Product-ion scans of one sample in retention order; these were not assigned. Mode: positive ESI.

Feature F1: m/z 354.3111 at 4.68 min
vs [> 50 %]: 354.3123 | s [20–50 %]: 177.0907 277.2527 312.3074 320.2582 321.2560 | m [5–20 %]: 117.0478 133.1097 147.1175 163.0713 165.0981 191.0709 222.1855 244.0889 245.1472 302.2544 304.2323 319.1002 325.2299 327.1277 344.4083 347.1134

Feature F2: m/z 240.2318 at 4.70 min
vs [> 50 %]: 240.2329 | s [20–50 %]: 83.0860 85.1046 93.0845 99.0826 109.1044 130.0802 133.0960 138.0571 145.1087 159.0931 163.0433 170.0495 181.1108 195.1140 200.1218 208.1103 209.1203 212.0718 220.1197 226.1246 | m [5–20 %]: 154.0875

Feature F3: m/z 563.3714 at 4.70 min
vs [> 50 %]: 563.3741 | s [20–50 %]: 177.0494 359.2384 433.9929 459.4685 472.2949 477.2949 531.0930 545.9732 548.2542 561.3380 | m [5–20 %]: 152.0463 242.9801 261.1434 267.1518 289.0386 291.2081 356.9336 362.2226 421.8198 453.1173 517.2373

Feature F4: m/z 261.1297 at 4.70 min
vs [> 50 %]: 261.1295 | s [20–50 %]: 154.0875 200.1528 202.9187 209.1086 209.1432 | m [5–20 %]: 97.9881 101.0215 156.9890 172.1190 172.1555 214.9332

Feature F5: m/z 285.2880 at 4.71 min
vs [> 50 %]: 240.2303 241.2326 285.2854 | s [20–50 %]: 95.0882 115.0368 154.0973 165.1618 167.0368 183.1762 196.0657 197.0501 201.0913 204.0854 207.0702 213.1831 217.9283 224.0493 225.1111 231.1680 243.0482 243.1134 268.2555

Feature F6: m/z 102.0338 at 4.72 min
vs [> 50 %]: 79.0170 88.0223 | s [20–50 %]: 97.0281 | m [5–20 %]: 78.9288 89.0244 91.0291 99.0231 100.0321 | w [≤ 5 %]: 81.9632 91.0982

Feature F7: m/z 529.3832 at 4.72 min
vs [> 50 %]: 529.3795 | s [20–50 %]: 443.2665 527.3110 | m [5–20 %]: 141.1445 167.0676 169.1060 170.1221 276.8736 301.2126 333.1736 375.1669 378.1100 385.1508 389.1606 438.1652 482.3798 483.4017 485.3502 497.2782 499.2372 513.2390 518.9991

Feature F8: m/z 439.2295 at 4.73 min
vs [> 50 %]: 437.2524 | s [20–50 %]: 139.1113 181.0625 207.0959 235.0947 287.1198 289.1095 292.0950 305.2744 337.0865 339.1284 376.2161 381.1811 393.2584 405.1313 412.1919 421.1576 425.2353 427.6889 430.2156 437.2831 439.2339

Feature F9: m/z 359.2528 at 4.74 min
vs [> 50 %]: 115.0857 115.1072 143.0947 178.0544 189.0596 226.2161 | s [20–50 %]: 133.0982 153.8281 164.9190 196.0965 225.1201 228.1130 231.0924 241.0203 296.1533 297.2657 299.1611 301.1678 315.2155 318.1693 321.0940 341.2502

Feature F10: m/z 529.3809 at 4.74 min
vs [> 50 %]: 124.0814 167.0780 183.0739 195.0305 212.1587 228.1190 229.0789 252.1262 270.1299 289.0825 314.1458 376.2007 450.2747 455.2463 484.8770 493.8935 495.2699 496.7015 510.0295 513.2572 526.2826 527.3519

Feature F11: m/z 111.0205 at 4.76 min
vs [> 50 %]: 79.0178 88.0204 100.0123 111.0176 | s [20–50 %]: 78.9978 87.0061 88.0040 91.0234 92.0772 96.9036 97.0232 97.9526 98.0078 100.0318 102.0121 102.0322 102.9630 106.0330 | m [5–20 %]: 88.8611 92.8676 101.8794 108.8529

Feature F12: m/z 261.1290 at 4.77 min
vs [> 50 %]: 261.1251 | s [20–50 %]: 101.0015 119.0848 185.0070 187.0918 210.0882 219.1130 221.1217 226.1185 231.8948 235.1276 238.9423 250.1140 250.1392 | m [5–20 %]: 172.1737 175.9467

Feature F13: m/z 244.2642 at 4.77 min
vs [> 50 %]: 244.2651 | s [20–50 %]: 114.9621 144.1107 163.1373 171.9701 193.1589 197.0116 203.1341 207.1160 219.9071 232.1070 | m [5–20 %]: 133.0982

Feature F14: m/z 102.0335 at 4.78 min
vs [> 50 %]: 79.0165 88.0223 | m [5–20 %]: 91.0289 97.0285 99.9243 100.0334 | w [≤ 5 %]: 82.0206 84.9586

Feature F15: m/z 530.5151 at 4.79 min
vs [> 50 %]: 161.1328 165.0903 189.1281 195.0993 212.1587 225.1261 229.1934 246.0891 259.1519 287.1604 313.1590 324.1826 340.1482 391.1656 409.2558 429.4607 431.1699 439.2617 498.4951 511.5184 528.3127 528.8204

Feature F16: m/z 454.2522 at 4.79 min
vs [> 50 %]: 127.1079 183.1574 188.9147 189.1117 199.1067 239.0901 261.1357 265.0643 285.1438 300.8364 301.0608 307.1900 337.0683 349.1334 364.0562 366.2581 378.1682 390.2118 432.1291 451.1748 452.2195 452.2615

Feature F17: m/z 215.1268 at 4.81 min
vs [> 50 %]: 105.0558 | s [20–50 %]: 105.0802 129.0676 191.0269 | m [5–20 %]: 104.0443 105.1047 133.9653 135.1149 155.0995 159.0052 172.0876 199.1376

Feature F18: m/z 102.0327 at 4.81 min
vs [> 50 %]: 79.0167 88.0225 | s [20–50 %]: 97.0293 100.0329 | m [5–20 %]: 84.9614 89.0282 100.0477 | w [≤ 5 %]: 88.0731 88.1067

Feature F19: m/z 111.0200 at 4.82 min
vs [> 50 %]: 79.0173 88.0220 97.0052 100.0098 100.0258 109.0169 111.0211 | s [20–50 %]: 87.0786 95.8642 101.0635 | m [5–20 %]: 100.0935 101.0115

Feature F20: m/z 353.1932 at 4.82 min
vs [> 50 %]: 353.1947 | s [20–50 %]: 107.0808 124.1058 151.0418 184.0716 247.1330 317.1726 333.2173 343.1315 | m [5–20 %]: 83.0516 109.0649 138.0665 158.9601 167.0986 199.0646 218.2017 286.9177 299.1466 317.2116 320.2602 322.6794 351.1518

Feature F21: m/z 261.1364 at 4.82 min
vs [> 50 %]: 261.1329 | s [20–50 %]: 135.1172 141.0854 180.0838 188.1113 196.9949 241.1100 243.0949 | m [5–20 %]: 212.0863 215.1346

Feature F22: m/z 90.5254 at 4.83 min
vs [> 50 %]: 88.0216 | s [20–50 %]: 79.0178 88.0058 | m [5–20 %]: 89.0000

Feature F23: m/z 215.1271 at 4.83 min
vs [> 50 %]: 105.0542 | s [20–50 %]: 106.0592 173.0706 174.9951 184.1121 197.1485 | m [5–20 %]: 104.0422 123.0637 125.9796 136.0650 153.0811 174.8950 191.1451

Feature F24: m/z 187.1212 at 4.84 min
vs [> 50 %]: 145.9538 187.1224 | s [20–50 %]: 117.9343 118.9697 125.9952 127.9597 128.0993 129.9712 140.9861 141.9875 144.9553 163.9593 163.9823 164.1200 182.9769

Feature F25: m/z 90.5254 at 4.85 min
vs [> 50 %]: 79.0175 88.0228 90.5243 | s [20–50 %]: 81.5206 88.0068 | m [5–20 %]: 83.6657 88.2338 88.3123

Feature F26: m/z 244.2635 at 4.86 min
vs [> 50 %]: 244.2641 | m [5–20 %]: 144.9841 155.0698 172.1137 181.0545 202.9981 203.9718 207.0732 210.0730 210.9776 230.1254 | w [≤ 5 %]: 189.0788 190.1613 201.1394 221.8593 221.9989 234.2222

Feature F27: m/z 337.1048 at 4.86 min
vs [> 50 %]: 99.0846 134.1035 153.0541 159.1156 187.0755 215.0382 257.0960 263.1593 277.1763 279.1866 307.1133 307.1447 318.2191 321.1511 326.1744 333.1229 335.2212 337.1053 | s [20–50 %]: 207.0923 249.1268 264.1287 335.1822

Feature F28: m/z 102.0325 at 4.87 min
vs [> 50 %]: 79.0182 88.0236 | m [5–20 %]: 80.0146 82.0228 84.9586 87.9984 90.9767 91.0248 97.0273 97.1154 100.0298 100.0437 | w [≤ 5 %]: 87.9779 90.0792 102.0322

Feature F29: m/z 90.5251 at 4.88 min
vs [> 50 %]: 88.0231 | s [20–50 %]: 79.0170 88.0040

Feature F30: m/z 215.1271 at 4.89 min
vs [> 50 %]: 105.0549 137.0930 156.0776 185.0503 193.0954 193.1230 | s [20–50 %]: 79.0527 113.9635 148.0362 203.1682

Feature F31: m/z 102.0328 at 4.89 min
vs [> 50 %]: 79.0176 88.0228 | m [5–20 %]: 79.0746 82.0187 84.9614 87.9779 88.0021 90.0017 91.0220 92.0715 97.0293 100.0331

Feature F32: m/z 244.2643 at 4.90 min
vs [> 50 %]: 244.2634 | m [5–20 %]: 96.9604 97.9979 180.1745 185.1044 202.9951 205.1046 209.1488 222.0845 | w [≤ 5 %]: 175.9573 177.0307

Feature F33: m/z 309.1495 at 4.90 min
vs [> 50 %]: 93.0710 99.0806 107.0524 115.0538 116.9739 137.0580 156.0303 161.0722 176.0893 177.0466 207.0874 213.0872 215.1169 230.1102 231.1257 235.0740 249.1334 264.0574 273.1508 278.1301 280.1284 298.1533

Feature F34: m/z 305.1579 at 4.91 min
vs [> 50 %]: 90.9767 123.0261 133.0638 173.0811 206.8869 209.1488 213.1076 217.1533 222.1201 224.9409 259.1326 261.1066 263.9863 269.0710 271.0825 276.8901 280.9417 281.1186 289.1517 297.1473 299.1163 | s [20–50 %]: 238.0725

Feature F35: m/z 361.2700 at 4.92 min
vs [> 50 %]: 226.2171 | m [5–20 %]: 226.2471 227.2186 361.2697 | w [≤ 5 %]: 106.0903 125.0920 144.0796 163.0737 189.1033 211.0844 219.1281 228.2245 245.1332 335.0177 345.0139

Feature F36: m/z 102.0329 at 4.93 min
vs [> 50 %]: 79.0165 88.0224 | m [5–20 %]: 84.9585 89.0244 91.0229 97.0276 100.0303

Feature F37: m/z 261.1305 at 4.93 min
vs [> 50 %]: 261.1317 | s [20–50 %]: 135.0800 205.0988 227.0890 237.1061

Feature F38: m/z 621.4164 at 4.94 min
vs [> 50 %]: 621.4172 | m [5–20 %]: 146.0981 619.3724 | w [≤ 5 %]: 95.0863 133.1097 177.0943 227.1371 251.1222 260.0914 278.1566 310.0849 311.2776 385.1743 394.0561 419.2729 506.8344 552.2267 569.3101 570.7499 589.6897 592.1909 619.4062

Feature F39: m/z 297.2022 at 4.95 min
vs [> 50 %]: 85.1027 133.1051 199.1740 211.0754 214.9127 226.1544 232.8535 237.0886 237.2196 243.2003 250.0983 257.2427 279.1261 279.2331 295.2190 297.1998 | s [20–50 %]: 181.0705 181.0920 195.0916 269.9336 275.2500 279.0968

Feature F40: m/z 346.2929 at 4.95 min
vs [> 50 %]: 227.1995 346.2944 | s [20–50 %]: 97.1016 107.9722 133.0615 151.0833 163.0788 165.0903 191.1396 195.1361 195.8819 209.0539 227.0172 227.2271 228.1972 241.1562 241.2335 253.0941 267.1582 290.2002 305.1423 336.1153

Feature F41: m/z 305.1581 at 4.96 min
vs [> 50 %]: 107.0848 161.0798 167.0188 175.0346 207.1361 220.0694 221.0744 229.0759 243.2997 245.0734 259.9470 263.0933 270.1495 284.1633 286.1798 298.1705 303.1986 305.1615 | s [20–50 %]: 166.0608 268.1415 276.0133 297.1199

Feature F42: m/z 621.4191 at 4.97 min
vs [> 50 %]: 621.4183 | m [5–20 %]: 205.0762 269.9534 293.1642 340.1336 358.0587 369.2313 437.2120 470.2471 503.1138 507.1887 587.7344 619.2892 619.3226 | w [≤ 5 %]: 261.1840 365.2002 469.2378 472.2214 485.2015 511.2485 522.2145 619.3718

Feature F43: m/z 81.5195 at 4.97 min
vs [> 50 %]: 79.0167 | s [20–50 %]: 78.8440

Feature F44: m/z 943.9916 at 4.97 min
vs [> 50 %]: 943.9994 | s [20–50 %]: 825.1755 | m [5–20 %]: 160.0862 221.1426 293.1676 304.1768 333.0648 343.1832 347.0504 365.9270 401.1915 471.1711 488.9569 497.2120 525.0836 544.9925 579.3309 586.8035 613.3473 699.3246 845.9194 864.3152

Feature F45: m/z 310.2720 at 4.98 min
vs [> 50 %]: 310.2741 | s [20–50 %]: 95.0825 131.0900 172.0850 182.9797 209.1489 215.9586 227.0473 249.1448 253.1259 266.9437 269.9240 271.2564 275.1610 293.1711 293.2118 | m [5–20 %]: 155.1020 182.8129 200.0739 257.1982 266.1412 289.1063

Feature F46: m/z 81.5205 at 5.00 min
vs [> 50 %]: 79.0160 | s [20–50 %]: 79.5187

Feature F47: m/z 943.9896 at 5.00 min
vs [> 50 %]: 943.9906 | s [20–50 %]: 256.1522 453.1678 498.2639 594.3043 702.2218 733.7898 843.9636 | m [5–20 %]: 157.1011 335.2073 355.2209 450.1986 466.2117 517.2777 528.1934 567.2985 572.0580 573.1724 612.3713 694.1446 836.5735 941.5553

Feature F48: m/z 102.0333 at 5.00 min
vs [> 50 %]: 79.0172 88.0228 | s [20–50 %]: 91.0014 97.0296 100.0302 | m [5–20 %]: 78.9376 80.0217 82.0642 83.0116 84.9558 84.9797 88.0973 88.1216 88.9981 89.0338 91.0232

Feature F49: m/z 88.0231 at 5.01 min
vs [> 50 %]: 76.5146 86.0287 | s [20–50 %]: 79.0155

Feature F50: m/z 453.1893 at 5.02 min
vs [> 50 %]: 453.1877 | s [20–50 %]: 241.1439 451.2673 | m [5–20 %]: 169.0828 177.1420 186.0343 217.1240 231.2619 268.1773 279.1599 291.8774 293.8289 300.9054 327.2175 345.0843 346.1980 349.8662 373.2266 413.2715 414.9279 441.7218 451.1831

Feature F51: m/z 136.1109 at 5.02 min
vs [> 50 %]: 136.1141 | m [5–20 %]: 95.0165 121.0847

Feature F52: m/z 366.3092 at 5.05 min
vs [> 50 %]: 320.2635 366.3133 | s [20–50 %]: 123.1233 137.0954 155.0871 169.1941 188.9202 192.8770 210.1777 218.1517 231.0648 236.0961 239.1486 245.1129 250.1519 277.2508 294.2805 295.2841 308.1221 323.2910 324.2221 346.1945

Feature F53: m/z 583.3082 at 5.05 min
vs [> 50 %]: 583.3114 | s [20–50 %]: 179.9049 197.0927 217.1417 341.0812 358.0700 371.2378 389.1726 395.2126 411.2270 473.6626 580.3128 | m [5–20 %]: 158.9701 193.1231 265.0858 351.2451 365.1621 367.1500 394.9298 526.8727 535.1182 563.0076

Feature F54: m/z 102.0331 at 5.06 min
vs [> 50 %]: 79.0164 88.0227 | s [20–50 %]: 78.9270 | m [5–20 %]: 80.9627 84.9595 85.0127 88.1198 91.0280 97.0273 100.0318

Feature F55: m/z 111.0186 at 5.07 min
vs [> 50 %]: 78.9978 79.0164 80.0146 82.0227 90.0093 97.0287 100.0126 | s [20–50 %]: 82.9355 88.0021 88.0199 99.0148 106.0166 | m [5–20 %]: 97.8699 107.0457

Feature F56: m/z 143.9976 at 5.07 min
vs [> 50 %]: 84.9595 106.0883 121.9688 122.0176 | s [20–50 %]: 89.0583 104.0094 116.9681 123.9949 125.0965 125.9617 125.9930

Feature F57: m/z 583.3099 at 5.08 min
vs [> 50 %]: 123.0394 124.0525 133.0982 151.0686 254.1463 259.2032 293.1266 308.1779 312.1595 334.1479 347.9852 387.2785 419.0732 486.1618 490.6877 521.1051 528.3353 557.1389 564.6803 580.2756 580.3510 581.3168

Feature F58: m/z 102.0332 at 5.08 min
vs [> 50 %]: 79.0169 88.0228 97.0296 | m [5–20 %]: 82.0235 84.9559 88.0581 88.9362 91.0266 99.0251 100.0330 | w [≤ 5 %]: 90.0074 99.9352

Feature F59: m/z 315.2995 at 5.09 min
vs [> 50 %]: 254.2462 315.3001 | s [20–50 %]: 83.0516 88.0712 95.0883 105.0341 115.0829 201.0970 255.2499 255.2898 273.1541 298.2777 | m [5–20 %]: 111.1196 149.0525 155.0995 195.0722 202.1030 216.1223 225.1858 254.2860 275.2369 298.8514

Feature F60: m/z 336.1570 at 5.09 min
vs [> 50 %]: 136.0545 147.1149 213.9714 222.0757 247.1017 269.1723 289.2186 336.1571 | s [20–50 %]: 95.0824 125.0543 135.1195 141.0901 147.0233 178.9744 193.0843 195.1445 199.0701 209.0568 242.1308 294.1463 306.1653 317.2216

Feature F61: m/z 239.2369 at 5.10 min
vs [> 50 %]: 93.0691 123.0416 123.0858 126.0399 126.0690 169.0362 179.0090 196.9390 207.1103 208.1140 221.1958 227.0622 | s [20–50 %]: 97.0977 165.0928 167.0857 209.0913 210.2440 | m [5–20 %]: 167.0471 210.0594

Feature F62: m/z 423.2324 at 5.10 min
vs [> 50 %]: 204.8795 213.1309 231.0471 234.0212 237.1154 259.1711 273.0686 327.2032 347.9963 359.1364 421.0842 421.2554 | s [20–50 %]: 151.0711 188.9940 229.8115 285.7087 286.2034 348.2786 387.2747 403.1630 416.1856 421.2157

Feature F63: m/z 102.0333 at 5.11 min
vs [> 50 %]: 79.0164 88.0214 | s [20–50 %]: 91.0259 97.0282 100.0298 | m [5–20 %]: 84.9590 90.9673 98.9994

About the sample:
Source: Homo sapiens
Acquired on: maXis
Run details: method: maXis Impact, ESI positive; material: phone surface swab; extract: ethanol-water (1:1); time: 4 months after first collection (Time2)
Dataset: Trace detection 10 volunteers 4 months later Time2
